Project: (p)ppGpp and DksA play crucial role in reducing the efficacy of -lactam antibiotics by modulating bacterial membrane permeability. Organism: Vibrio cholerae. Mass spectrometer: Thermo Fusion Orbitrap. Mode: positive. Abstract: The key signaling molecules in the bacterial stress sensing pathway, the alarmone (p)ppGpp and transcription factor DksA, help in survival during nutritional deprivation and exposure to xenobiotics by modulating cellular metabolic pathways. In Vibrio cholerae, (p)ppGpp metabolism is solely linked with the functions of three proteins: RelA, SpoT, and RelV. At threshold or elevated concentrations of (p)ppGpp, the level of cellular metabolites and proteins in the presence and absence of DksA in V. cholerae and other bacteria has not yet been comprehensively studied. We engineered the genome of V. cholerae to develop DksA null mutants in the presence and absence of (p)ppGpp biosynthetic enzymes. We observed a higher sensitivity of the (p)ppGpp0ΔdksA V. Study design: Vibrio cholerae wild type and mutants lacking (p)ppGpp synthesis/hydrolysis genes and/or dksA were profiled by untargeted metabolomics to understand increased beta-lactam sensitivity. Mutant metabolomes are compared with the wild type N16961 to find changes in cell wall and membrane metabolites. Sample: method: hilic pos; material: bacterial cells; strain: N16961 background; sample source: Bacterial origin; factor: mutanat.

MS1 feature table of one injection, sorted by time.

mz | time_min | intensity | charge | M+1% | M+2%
432.280 | 1.37 | 5.7e4 | - | - | -
525.353 | 1.37 | 5.5e4 | 3 | 116 | -
694.422 | 1.37 | 5.4e4 | - | - | -
260.258 | 1.37 | 5.0e4 | - | - | -
476.275 | 1.37 | 5.0e4 | - | - | -
214.253 | 1.37 | 4.7e4 | - | - | -
746.537 | 1.37 | 4.6e4 | - | - | -
388.254 | 1.37 | 4.5e4 | - | - | -
344.254 | 1.37 | 4.5e4 | - | - | -
520.333 | 1.37 | 4.5e4 | - | - | -
564.360 | 1.37 | 4.4e4 | - | - | -
376.342 | 1.37 | 4.2e4 | - | - | -
328.321 | 1.37 | 4.1e4 | - | - | -
608.385 | 1.37 | 3.9e4 | - | - | -
337.105 | 1.37 | 3.7e4 | - | - | -
619.746 | 1.37 | 3.6e4 | - | - | -
404.373 | 1.37 | 3.0e4 | - | - | -
724.511 | 1.37 | 2.8e4 | - | - | -
648.380 | 1.37 | 2.5e4 | - | - | -
562.343 | 1.40 | 6.6e4 | - | - | -
672.410 | 1.40 | 4.8e4 | 2 | 84 | -
518.265 | 1.40 | 4.7e4 | - | - | -
183.113 | 1.40 | 4.4e4 | - | - | -
606.370 | 1.40 | 4.2e4 | 2 | 99 | -
300.202 | 1.40 | 3.8e4 | - | - | -
584.357 | 1.40 | 3.8e4 | - | - | -
344.212 | 1.40 | 3.6e4 | - | - | -
365.157 | 1.40 | 2.9e4 | - | - | -
138.938 | 1.40 | 2.7e4 | - | - | -
218.943 | 1.40 | 2.2e4 | - | - | -
228.232 | 1.40 | 1.6e4 | - | - | -
391.284 | 1.40 | 1.5e4 | - | - | -
165.051 | 1.43 | 1.8e4 | - | - | -
140.002 | 1.46 | 6.9e4 | - | - | -
378.215 | 1.46 | 6.6e4 | 1 | 19 | -
491.299 | 1.46 | 5.8e4 | 1 | 26 | -
398.313 | 1.46 | 5.7e4 | - | - | -
195.123 | 1.46 | 3.4e4 | - | - | -
511.397 | 1.46 | 3.2e4 | - | - | -
239.149 | 1.46 | 3.1e4 | - | - | -
174.160 | 1.46 | 3.0e4 | - | - | -
470.370 | 1.46 | 2.6e4 | - | - | -
412.621 | 1.46 | 2.2e4 | - | - | -
277.105 | 1.46 | 2.1e4 | - | - | -
475.326 | 1.46 | 1.6e4 | - | - | -
624.481 | 1.46 | 1.0e4 | - | - | -
181.134 | 1.46 | 7.9e3 | - | - | -
736.513 | 1.46 | 6.7e3 | - | - | -
181.028 | 1.49 | 5.4e4 | - | - | -
265.196 | 1.49 | 2.8e4 | - | - | -
233.079 | 1.49 | 2.7e4 | - | - | -
484.556 | 1.49 | 2.1e4 | - | - | -
475.272 | 1.49 | 1.6e4 | - | - | -
385.317 | 1.49 | 1.3e4 | - | - | -
414.618 | 1.49 | 1.2e4 | - | - | -
316.223 | 1.49 | 8.7e3 | - | - | -
435.316 | 1.49 | 8.0e3 | - | - | -
620.442 | 1.49 | 7.6e3 | - | - | -
176.875 | 1.49 | 7.5e3 | - | - | -
196.952 | 1.49 | 6.6e3 | - | - | -
421.668 | 1.49 | 6.1e3 | - | - | -
366.664 | 1.49 | 5.7e3 | - | - | -
616.447 | 1.49 | 5.3e3 | - | - | -
245.186 | 1.52 | 4.7e4 | 1 | 13 | -
334.693 | 1.52 | 3.6e4 | - | - | -
164.093 | 1.52 | 2.5e4 | - | - | -
410.623 | 1.52 | 2.4e4 | - | - | -
396.647 | 1.52 | 1.9e4 | - | - | -
468.582 | 1.52 | 1.8e4 | - | - | -
244.787 | 1.52 | 1.7e4 | - | - | -
486.553 | 1.52 | 1.7e4 | - | - | -
138.091 | 1.52 | 1.4e4 | - | - | -
271.131 | 1.52 | 1.3e4 | - | - | -
306.708 | 1.52 | 1.2e4 | - | - | -
739.531 | 1.52 | 1.2e4 | - | - | -
340.685 | 1.52 | 1.0e4 | - | - | -
546.509 | 1.52 | 1.0e4 | - | - | -
454.573 | 1.52 | 8.9e3 | - | - | -
299.094 | 1.52 | 8.6e3 | - | - | -
118.086 | 1.52 | 7.7e3 | - | - | -
454.605 | 1.52 | 7.6e3 | - | - | -
290.734 | 1.52 | 6.2e3 | - | - | -
202.180 | 1.52 | 6.0e3 | - | - | -
513.572 | 1.52 | 5.8e3 | - | - | -
133.086 | 1.52 | 5.8e3 | - | - | -
100.076 | 1.52 | 5.6e3 | - | - | -
692.377 | 1.52 | 5.4e3 | - | - | -
98.919 | 1.52 | 5.2e3 | - | - | -
271.806 | 1.52 | 5.1e3 | - | - | -
357.240 | 1.52 | 4.6e3 | - | - | -
338.688 | 1.55 | 2.9e4 | - | - | -
371.316 | 1.55 | 1.6e4 | - | - | -
134.081 | 1.55 | 1.6e4 | - | - | -
116.891 | 1.55 | 1.5e4 | - | - | -
472.576 | 1.55 | 1.2e4 | - | - | -
544.512 | 1.55 | 1.2e4 | - | - | -
560.486 | 1.55 | 1.1e4 | - | - | -
289.141 | 1.55 | 1.0e4 | - | - | -
150.113 | 1.55 | 8.5e3 | - | - | -
466.585 | 1.55 | 8.3e3 | - | - | -
309.227 | 1.55 | 7.9e3 | - | - | -
236.915 | 1.55 | 7.9e3 | - | - | -
297.133 | 1.55 | 7.8e3 | - | - | -
618.445 | 1.55 | 7.3e3 | - | - | -
173.128 | 1.55 | 7.3e3 | - | - | -
247.227 | 1.55 | 6.3e3 | - | - | -
445.120 | 1.55 | 6.2e3 | - | - | -
448.254 | 1.55 | 6.2e3 | - | - | -
364.667 | 1.55 | 6.1e3 | - | - | -
511.575 | 1.55 | 6.0e3 | - | - | -
187.126 | 1.55 | 5.2e3 | - | - | -
497.598 | 1.55 | 5.1e3 | - | - | -
722.509 | 1.55 | 5.1e3 | - | - | -
172.851 | 1.55 | 5.0e3 | - | - | -
89.060 | 1.55 | 4.5e3 | - | - | -
114.894 | 1.58 | 3.5e4 | - | - | -
313.214 | 1.58 | 2.7e4 | 1 | 22 | -
320.717 | 1.58 | 2.4e4 | - | - | -
189.052 | 1.58 | 2.0e4 | - | - | -
470.579 | 1.58 | 1.8e4 | - | - | -
299.198 | 1.58 | 1.8e4 | - | - | -
318.720 | 1.58 | 1.7e4 | - | - | -
408.626 | 1.58 | 1.5e4 | - | - | -
151.097 | 1.58 | 1.3e4 | - | - | -
663.454 | 1.58 | 1.2e4 | - | - | -
488.551 | 1.58 | 9.7e3 | - | - | -
461.273 | 1.58 | 9.3e3 | - | - | -
213.847 | 1.58 | 8.6e3 | - | - | -
320.288 | 1.58 | 8.5e3 | - | - | -
361.712 | 1.58 | 8.5e3 | - | - | -
516.527 | 1.58 | 8.0e3 | - | - | -
280.097 | 1.58 | 7.7e3 | - | - | -
345.739 | 1.58 | 7.1e3 | - | - | -
248.781 | 1.58 | 6.7e3 | - | - | -
908.384 | 1.58 | 6.5e3 | - | - | -
887.455 | 1.58 | 6.3e3 | - | - | -
514.529 | 1.58 | 6.1e3 | - | - | -
100.112 | 1.58 | 6.0e3 | - | - | -
435.645 | 1.58 | 5.9e3 | - | - | -
219.209 | 1.58 | 5.9e3 | - | - | -
530.536 | 1.58 | 5.5e3 | - | - | -
927.316 | 1.58 | 5.1e3 | - | - | -
262.758 | 1.61 | 3.8e4 | - | - | -
234.917 | 1.61 | 2.8e4 | - | - | -
158.843 | 1.61 | 2.6e4 | - | - | -
136.062 | 1.61 | 2.5e4 | - | - | -
394.649 | 1.61 | 2.3e4 | - | - | -
186.828 | 1.61 | 2.0e4 | - | - | -
264.755 | 1.61 | 2.0e4 | - | - | -
231.099 | 1.61 | 1.9e4 | - | - | -
139.915 | 1.61 | 1.8e4 | - | - | -
69.045 | 1.61 | 1.8e4 | - | - | -
122.925 | 1.61 | 1.7e4 | - | - | -
96.922 | 1.61 | 1.6e4 | - | - | -
363.710 | 1.61 | 1.2e4 | - | - | -
485.258 | 1.61 | 1.1e4 | - | - | -
380.640 | 1.61 | 1.1e4 | - | - | -
120.966 | 1.61 | 1.0e4 | - | - | -
681.484 | 1.61 | 1.0e4 | - | - | -
482.559 | 1.61 | 1.0e4 | - | - | -
297.240 | 1.61 | 9.1e3 | - | - | -
382.638 | 1.61 | 8.9e3 | - | - | -
437.642 | 1.61 | 8.2e3 | - | - | -
456.571 | 1.61 | 7.9e3 | - | - | -
304.743 | 1.61 | 7.8e3 | - | - | -
81.053 | 1.61 | 7.7e3 | - | - | -
564.338 | 1.61 | 7.6e3 | - | - | -
175.133 | 1.61 | 7.1e3 | - | - | -
178.035 | 1.61 | 6.2e3 | - | - | -
94.930 | 1.61 | 6.0e3 | - | - | -
376.678 | 1.61 | 6.0e3 | - | - | -
79.990 | 1.61 | 5.5e3 | - | - | -
158.096 | 1.61 | 5.3e3 | - | - | -
104.071 | 1.61 | 5.3e3 | - | - | -
528.506 | 1.61 | 5.3e3 | - | - | -
324.711 | 1.61 | 5.2e3 | - | - | -
866.525 | 1.61 | 5.2e3 | - | - | -
588.462 | 1.61 | 5.0e3 | - | - | -
199.169 | 1.61 | 4.9e3 | - | - | -
532.500 | 1.61 | 4.7e3 | - | - | -
222.796 | 1.61 | 4.5e3 | - | - | -
202.217 | 1.64 | 4.4e4 | 1 | 12 | -
336.691 | 1.64 | 4.2e4 | - | - | -
156.845 | 1.64 | 2.3e4 | - | - | -
246.784 | 1.64 | 2.0e4 | - | - | -
322.714 | 1.64 | 1.8e4 | - | - | -
392.652 | 1.64 | 1.3e4 | - | - | -
188.825 | 1.64 | 1.3e4 | - | - | -
174.128 | 1.64 | 1.0e4 | - | - | -
318.191 | 1.64 | 1.0e4 | - | - | -
721.506 | 1.64 | 9.5e3 | - | - | -
452.608 | 1.64 | 9.5e3 | - | - | -
289.777 | 1.64 | 9.4e3 | - | - | -
304.710 | 1.64 | 7.8e3 | - | - | -
308.706 | 1.64 | 7.6e3 | - | - | -
378.675 | 1.64 | 7.4e3 | - | - | -
440.596 | 1.64 | 7.0e3 | - | - | -
530.503 | 1.64 | 6.1e3 | - | - | -
537.166 | 1.64 | 5.8e3 | - | - | -
108.056 | 1.64 | 5.8e3 | - | - | -
436.254 | 1.64 | 5.4e3 | - | - | -
483.249 | 1.64 | 5.4e3 | - | - | -
252.181 | 1.64 | 4.7e3 | - | - | -
449.349 | 1.64 | 4.5e3 | - | - | -
260.761 | 1.67 | 4.0e4 | - | - | -
353.222 | 1.67 | 2.0e4 | - | - | -
94.065 | 1.67 | 1.8e4 | - | - | -
437.194 | 1.67 | 1.4e4 | - | - | -
297.058 | 1.67 | 1.2e4 | - | - | -
845.596 | 1.67 | 8.9e3 | - | - | -
225.196 | 1.67 | 8.2e3 | - | - | -
758.222 | 1.67 | 8.0e3 | - | - | -
884.497 | 1.67 | 7.9e3 | - | - | -
880.502 | 1.67 | 7.7e3 | - | - | -
430.244 | 1.67 | 7.5e3 | - | - | -
505.184 | 1.67 | 7.5e3 | - | - | -
269.100 | 1.67 | 7.2e3 | - | - | -
841.602 | 1.67 | 6.7e3 | - | - | -
172.153 | 1.67 | 6.0e3 | - | - | -
170.096 | 1.67 | 5.9e3 | - | - | -
760.220 | 1.67 | 5.5e3 | - | - | -
95.024 | 1.67 | 5.3e3 | - | - | -
309.247 | 1.67 | 4.8e3 | - | - | -
74.097 | 1.69 | 6.5e4 | - | - | -
798.782 | 1.69 | 4.2e4 | - | - | -
484.254 | 1.69 | 3.7e4 | - | - | -
817.714 | 1.69 | 3.7e4 | - | - | -
819.711 | 1.69 | 2.8e4 | - | - | -
800.779 | 1.69 | 2.6e4 | - | - | -
815.717 | 1.69 | 2.6e4 | - | - | -
838.644 | 1.69 | 2.1e4 | - | - | -
367.238 | 1.69 | 2.0e4 | 1 | 33 | -
821.708 | 1.69 | 2.0e4 | - | - | -
867.372 | 1.69 | 1.9e4 | - | - | -
840.641 | 1.69 | 1.7e4 | - | - | -
801.740 | 1.69 | 1.7e4 | - | - | -
842.638 | 1.69 | 1.5e4 | - | - | -
836.646 | 1.69 | 1.5e4 | - | - | -
861.570 | 1.69 | 1.5e4 | - | - | -
824.666 | 1.69 | 1.5e4 | - | - | -
113.107 | 1.69 | 1.4e4 | - | - | -
820.672 | 1.69 | 1.2e4 | - | - | -
822.669 | 1.69 | 1.1e4 | - | - | -
80.021 | 1.69 | 1.1e4 | - | - | -
857.575 | 1.69 | 1.1e4 | - | - | -
843.599 | 1.69 | 9.7e3 | - | - | -
332.343 | 1.69 | 9.5e3 | - | - | -
859.573 | 1.69 | 8.8e3 | - | - | -
220.218 | 1.69 | 8.8e3 | - | - | -
882.499 | 1.69 | 8.5e3 | - | - | -
359.984 | 1.69 | 8.4e3 | - | - | -
863.567 | 1.69 | 8.3e3 | - | - | -
337.314 | 1.69 | 6.6e3 | - | - | -
862.531 | 1.69 | 6.1e3 | - | - | -
413.217 | 1.69 | 6.0e3 | - | - | -
381.217 | 1.69 | 5.8e3 | - | - | -
117.102 | 1.69 | 5.7e3 | - | - | -
169.134 | 1.69 | 5.7e3 | - | - | -
685.204 | 1.69 | 5.4e3 | - | - | -
502.244 | 1.69 | 5.3e3 | - | - | -
847.593 | 1.69 | 5.0e3 | - | - | -
754.478 | 1.69 | 5.0e3 | - | - | -
878.505 | 1.69 | 4.6e3 | - | - | -
775.855 | 1.72 | 6.9e4 | - | - | -
758.920 | 1.72 | 6.1e4 | - | - | -
777.852 | 1.72 | 6.1e4 | - | - | -
773.858 | 1.72 | 6.0e4 | - | - | -
796.784 | 1.72 | 4.5e4 | - | - | -
779.850 | 1.72 | 3.4e4 | - | - | -
771.861 | 1.72 | 3.3e4 | - | - | -
794.787 | 1.72 | 3.2e4 | - | - | -
738.952 | 1.72 | 2.2e4 | - | - | -
122.081 | 1.72 | 2.1e4 | - | - | -
748.935 | 1.72 | 1.8e4 | - | - | -
792.790 | 1.72 | 1.7e4 | - | - | -
781.846 | 1.72 | 1.5e4 | - | - | -
167.118 | 1.72 | 8.4e3 | - | - | -
762.914 | 1.72 | 8.4e3 | - | - | -
420.319 | 1.72 | 7.8e3 | - | - | -
285.098 | 1.72 | 7.1e3 | - | - | -
292.220 | 1.72 | 6.8e3 | - | - | -
159.113 | 1.72 | 6.3e3 | - | - | -
427.378 | 1.72 | 5.7e3 | - | - | -
323.299 | 1.72 | 5.0e3 | - | - | -
750.932 | 1.75 | 4.9e4 | - | - | -
760.917 | 1.75 | 2.7e4 | - | - | -
732.996 | 1.75 | 2.5e4 | - | - | -
734.993 | 1.75 | 2.4e4 | - | - | -
572.990 | 1.75 | 2.2e4 | - | - | -
736.955 | 1.75 | 1.6e4 | - | - | -
573.988 | 1.75 | 1.5e4 | - | - | -
349.055 | 1.75 | 1.4e4 | - | - | -
893.006 | 1.75 | 1.4e4 | - | - | -
894.005 | 1.75 | 1.3e4 | - | - | -
446.239 | 1.75 | 1.2e4 | - | - | -
818.360 | 1.75 | 8.4e3 | - | - | -
194.147 | 1.75 | 8.1e3 | - | - | -
301.114 | 1.75 | 6.7e3 | - | - | -
562.344 | 1.75 | 6.5e3 | - | - | -
274.165 | 1.75 | 6.1e3 | - | - | -
116.053 | 1.75 | 6.1e3 | - | - | -
215.125 | 1.75 | 5.9e3 | - | - | -
287.222 | 1.75 | 5.2e3 | - | - | -
94.032 | 1.78 | 2.9e4 | - | - | -
574.987 | 1.78 | 1.8e4 | - | - | -
90.055 | 1.78 | 1.4e4 | - | - | -
490.265 | 1.78 | 1.2e4 | - | - | -
343.296 | 1.78 | 1.2e4 | - | - | -
571.991 | 1.78 | 1.1e4 | - | - | -
127.050 | 1.78 | 8.5e3 | - | - | -
534.291 | 1.78 | 8.5e3 | - | - | -
220.218 | 1.78 | 7.5e3 | - | - | -
897.001 | 1.78 | 6.7e3 | - | - | -
340.125 | 1.78 | 6.4e3 | - | - | -
154.086 | 1.78 | 6.2e3 | - | - | -
276.253 | 1.78 | 6.1e3 | - | - | -
664.458 | 1.78 | 6.0e3 | - | - | -
354.226 | 1.78 | 5.2e3 | - | - | -
306.243 | 1.78 | 4.6e3 | - | - | -
759.222 | 1.78 | 4.6e3 | - | - | -
137.046 | 1.81 | 6.2e4 | - | - | -
466.984 | 1.81 | 6.4e3 | - | - | -
120.066 | 1.81 | 5.5e3 | - | - | -
116.017 | 1.81 | 4.9e3 | - | - | -
168.066 | 1.84 | 6.5e4 | 1 | 10 | -
883.540 | 1.84 | 2.7e4 | - | - | -
150.055 | 1.84 | 2.1e4 | - | - | -
176.092 | 1.84 | 1.4e4 | - | - | -
111.055 | 1.84 | 1.1e4 | - | - | -
627.991 | 1.84 | 8.9e3 | - | - | -
251.205 | 1.84 | 6.9e3 | - | - | -
109.076 | 1.84 | 6.3e3 | - | - | -
452.322 | 1.84 | 6.1e3 | - | - | -
629.988 | 1.84 | 5.9e3 | - | - | -
251.150 | 1.87 | 2.1e4 | - | - | -
991.544 | 1.87 | 7.2e3 | - | - | -
119.086 | 1.90 | 8.4e3 | - | - | -
158.081 | 1.90 | 8.3e3 | - | - | -
724.031 | 1.90 | 4.3e3 | - | - | -
360.977 | 1.93 | 4.6e4 | - | - | -
170.081 | 1.93 | 1.9e4 | - | - | -
242.284 | 1.93 | 1.0e4 | - | - | -
417.218 | 1.93 | 8.5e3 | - | - | -
123.092 | 1.93 | 6.2e3 | - | - | -
281.138 | 1.93 | 5.1e3 | - | - | -
846.442 | 1.96 | 2.3e4 | - | - | -
272.186 | 1.96 | 2.2e4 | - | - | -
144.066 | 1.96 | 1.2e4 | - | - | -
148.097 | 1.96 | 7.6e3 | - | - | -
990.544 | 1.96 | 7.1e3 | - | - | -
682.990 | 1.96 | 6.9e3 | - | - | -
147.076 | 1.96 | 6.4e3 | - | - | -
161.092 | 1.99 | 2.4e4 | - | - | -
519.987 | 1.99 | 9.9e3 | - | - | -
411.983 | 1.99 | 9.4e3 | - | - | -
199.970 | 1.99 | 9.1e3 | - | - | -
248.222 | 1.99 | 8.6e3 | - | - | -
680.994 | 1.99 | 8.2e3 | - | - | -
428.020 | 1.99 | 5.7e3 | - | - | -
211.119 | 2.02 | 1.0e4 | - | - | -
413.980 | 2.02 | 8.5e3 | - | - | -
430.017 | 2.02 | 8.1e3 | - | - | -
429.019 | 2.02 | 7.9e3 | - | - | -
989.547 | 2.02 | 5.6e3 | - | - | -
884.538 | 2.05 | 3.1e4 | 1 | 81 | -
741.984 | 2.05 | 2.7e4 | - | - | -
480.308 | 2.05 | 2.4e4 | - | - | -
305.976 | 2.05 | 2.2e4 | - | - | -
521.984 | 2.05 | 7.8e3 | - | - | -
130.086 | 2.08 | 6.7e4 | - | - | -
881.543 | 2.08 | 1.7e4 | - | - | -
246.097 | 2.08 | 1.6e4 | - | - | -
887.534 | 2.08 | 1.2e4 | 1 | 66 | -
108.993 | 2.08 | 1.1e4 | - | - | -
678.997 | 2.08 | 7.7e3 | - | - | -
728.005 | 2.11 | 3.4e4 | - | - | -
130.159 | 2.11 | 2.4e4 | - | - | -
264.108 | 2.11 | 1.0e4 | - | - | -
492.249 | 2.11 | 8.1e3 | - | - | -
663.058 | 2.11 | 7.8e3 | - | - | -
614.530 | 2.11 | 7.4e3 | - | - | -
650.396 | 2.11 | 7.0e3 | - | - | -
431.016 | 2.11 | 6.3e3 | - | - | -
738.568 | 2.11 | 5.0e3 | - | - | -
452.277 | 2.14 | 3.6e4 | 1 | 26 | -
615.528 | 2.14 | 9.1e3 | - | - | -
349.514 | 2.14 | 8.6e3 | - | - | -
584.357 | 2.14 | 8.3e3 | - | - | -
567.518 | 2.14 | 7.7e3 | - | - | -
402.517 | 2.14 | 6.2e3 | - | - | -
676.999 | 2.14 | 5.2e3 | - | - | -
256.263 | 2.14 | 4.4e3 | - | - | -
244.227 | 2.16 | 1.3e4 | - | - | -
350.512 | 2.16 | 9.5e3 | - | - | -
455.520 | 2.16 | 7.4e3 | - | - | -
577.564 | 2.16 | 6.7e3 | - | - | -
694.422 | 2.16 | 4.5e3 | - | - | -
564.522 | 2.19 | 3.7e4 | - | - | -
723.532 | 2.19 | 3.2e4 | - | - | -
416.557 | 2.19 | 1.9e4 | - | - | -
